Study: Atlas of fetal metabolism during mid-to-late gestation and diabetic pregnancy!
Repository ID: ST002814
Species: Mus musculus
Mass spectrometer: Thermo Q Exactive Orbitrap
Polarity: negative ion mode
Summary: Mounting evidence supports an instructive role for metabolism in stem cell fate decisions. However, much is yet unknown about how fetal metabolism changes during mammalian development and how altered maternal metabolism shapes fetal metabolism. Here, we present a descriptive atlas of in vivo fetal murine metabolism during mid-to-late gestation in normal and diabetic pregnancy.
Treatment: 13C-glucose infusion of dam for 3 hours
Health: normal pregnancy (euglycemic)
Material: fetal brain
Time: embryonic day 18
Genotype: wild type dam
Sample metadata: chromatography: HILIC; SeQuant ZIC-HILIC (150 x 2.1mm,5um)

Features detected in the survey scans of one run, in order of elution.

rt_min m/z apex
6.02 348.0851 2.8e5
6.07 135.0281 9.9e6
6.07 151.0593 4.8e5
6.07 139.0415 4.2e5
6.07 138.0381 3.5e5
6.07 295.0825 2.1e5
6.13 327.0550 9.6e5
6.23 287.0506 2.9e6
6.23 111.0182 3.9e5
6.28 222.0967 9.9e5
6.28 173.0914 9.8e5
6.28 101.0227 7.3e5
6.28 163.0230 3.2e5
6.28 133.0125 1.9e5
6.34 181.0271 4.1e5
6.39 245.0417 2.0e6
6.39 167.0193 8.2e5
6.39 210.9996 2.8e5
6.44 102.0543 2.7e5
6.44 80.9151 2.0e5
6.55 197.8063 2.5e6
6.55 195.8093 1.9e6
6.55 199.8033 1.2e6
6.55 270.9445 1.1e6
6.55 162.8373 8.4e5
6.55 160.8402 8.0e5
6.55 215.0311 7.3e5
6.55 201.8003 2.8e5
6.55 164.8344 2.8e5
6.55 257.8177 2.2e5
6.55 255.8207 1.9e5
6.60 96.9681 4.9e6
6.60 246.0557 5.6e5
6.60 320.0903 2.5e5
6.65 208.9842 1.2e6
6.65 347.1010 2.8e5
6.70 157.0349 7.7e5
6.70 145.0124 6.7e5
6.76 226.9949 1.2e7
6.76 308.0971 2.5e6
6.76 217.0468 1.9e6
6.76 226.0108 1.0e6
6.76 181.0700 8.3e5
6.76 189.0024 7.9e5
6.76 117.0176 4.8e5
6.76 223.0669 4.0e5
6.76 242.0325 3.7e5
6.76 176.0078 3.5e5
6.76 208.9329 2.7e5
6.76 161.0073 2.4e5
6.76 290.0867 2.3e5
6.81 157.0349 2.6e6
6.81 173.0074 1.0e6
6.81 189.0864 5.8e5
6.81 383.0446 5.8e5
6.81 206.0289 5.3e5
6.81 193.0117 4.8e5
6.81 134.8928 4.2e5
6.81 99.0070 4.2e5
6.81 300.1283 2.8e5
6.81 115.0019 2.0e5
6.86 195.0493 1.8e7
6.86 118.0492 1.3e7
6.86 275.0526 1.6e6
6.86 387.0759 1.2e6
6.86 292.0658 3.4e5
6.86 142.9967 2.9e5
6.86 181.9642 2.5e5
6.86 401.0550 2.4e5
6.86 385.1136 2.2e5
6.86 358.1336 2.0e5
6.91 165.0387 1.1e6
6.91 310.0764 1.0e6
6.91 271.0026 9.1e5
6.91 282.0499 5.8e5
6.91 239.0757 3.4e5
6.91 435.1329 3.3e5
6.91 254.0139 3.2e5
6.91 433.1108 2.7e5
6.96 79.9552 4.0e5
6.96 306.0847 2.0e5
7.01 182.9624 1.0e7
7.01 364.0900 1.5e6
7.07 874.0906 3.7e5
7.12 124.0093 2.3e6
7.12 124.0212 1.7e6
7.12 123.9935 4.9e5
7.12 163.9980 3.2e5
7.16 124.0055 3.3e8
7.16 249.0205 5.1e7
7.16 88.0387 6.7e6
7.16 318.0940 6.3e6
7.16 499.0485 5.2e6
7.16 381.1080 3.8e6
7.16 171.0046 3.5e6
7.16 316.0325 3.2e6
7.16 125.0050 2.4e6
7.16 79.9552 2.1e6
7.16 624.0625 1.4e6
7.16 506.1217 8.1e5
7.16 749.0768 6.6e5
7.16 197.0204 4.6e5
7.16 335.0932 4.0e5
7.16 250.0191 3.9e5
7.16 304.0692 3.5e5
7.16 631.1372 3.2e5
7.16 310.0893 2.1e5
7.21 125.0089 7.1e6
7.21 123.9689 2.5e6
7.21 124.0008 2.5e6
7.21 123.9896 2.3e6
7.21 130.0492 2.3e6
7.21 124.0018 1.5e6
7.21 124.0409 1.4e6
7.21 125.0026 1.0e6
7.21 298.0221 9.4e5
7.21 123.9866 9.4e5
7.21 123.9994 8.9e5
7.21 374.0345 7.8e5
7.21 123.9950 6.6e5
7.21 124.0149 6.1e5
7.21 256.0940 5.2e5
7.21 755.1316 3.9e5
7.21 248.9166 2.7e5
7.21 315.0485 2.4e5
7.21 880.1457 2.0e5
7.26 124.0199 2.4e6
7.26 505.1033 2.2e6
7.26 124.0419 1.8e6
7.26 123.9677 1.3e6
7.26 630.1174 9.3e5
7.26 124.0130 6.4e5
7.26 123.9966 6.3e5
7.26 387.1628 6.2e5
7.26 175.0134 5.4e5
7.26 380.0893 3.6e5
7.31 175.0229 1.3e8
7.31 300.0378 1.2e7
7.31 147.0667 3.8e6
7.31 359.0407 3.4e6
7.31 511.1579 1.0e6
7.31 91.0487 9.1e5
7.31 124.0250 8.4e5
7.31 365.0340 6.5e5
7.31 636.1723 5.2e5
7.31 270.0751 3.1e5
7.31 130.0209 2.6e5
7.31 299.0303 2.3e5
7.31 425.0518 2.0e5
7.36 130.0604 2.4e7
7.36 88.0387 2.2e7
7.36 261.1302 9.2e5
7.36 386.1442 9.0e5
7.36 174.9965 8.3e5
7.36 255.0754 7.5e5
7.36 471.0675 7.3e5
7.36 174.9611 7.1e5
7.36 787.1125 4.2e5
7.36 102.0179 3.9e5
7.36 349.0393 3.4e5
7.36 175.0458 3.3e5
7.36 112.9862 3.0e5
7.36 131.0573 2.8e5
7.36 145.0535 2.3e5
7.36 145.0401 2.1e5
7.36 310.1236 2.0e5
7.42 351.0549 1.4e7
7.42 174.0152 5.1e6
7.42 346.0538 5.1e6
7.42 662.0983 2.6e6
7.42 115.0019 1.6e6
7.42 112.0498 1.5e6
7.42 175.0152 1.3e6
7.42 175.0839 1.2e6
7.42 190.0340 9.6e5
7.42 175.0309 9.0e5
7.42 358.0444 7.8e5
7.42 175.0294 5.0e5
7.42 111.0070 4.9e5
7.42 149.0734 4.5e5
7.42 87.0070 4.1e5
7.42 174.9914 3.2e5
7.42 793.1675 3.2e5
7.42 145.1061 3.0e5
7.42 276.1297 2.7e5
7.42 88.0605 2.4e5
7.42 71.0122 2.2e5
7.42 130.0998 2.2e5
7.42 175.0110 2.0e5
7.42 175.0568 2.0e5
7.47 145.0600 3.5e7
7.47 367.0496 3.5e6
7.47 148.0700 1.5e6
7.47 127.0495 9.2e5
7.47 175.0482 8.9e5
7.47 108.0107 3.8e5
7.47 540.0505 3.6e5
7.47 175.0332 3.2e5
7.47 146.0573 2.6e5
7.52 131.0444 2.3e6
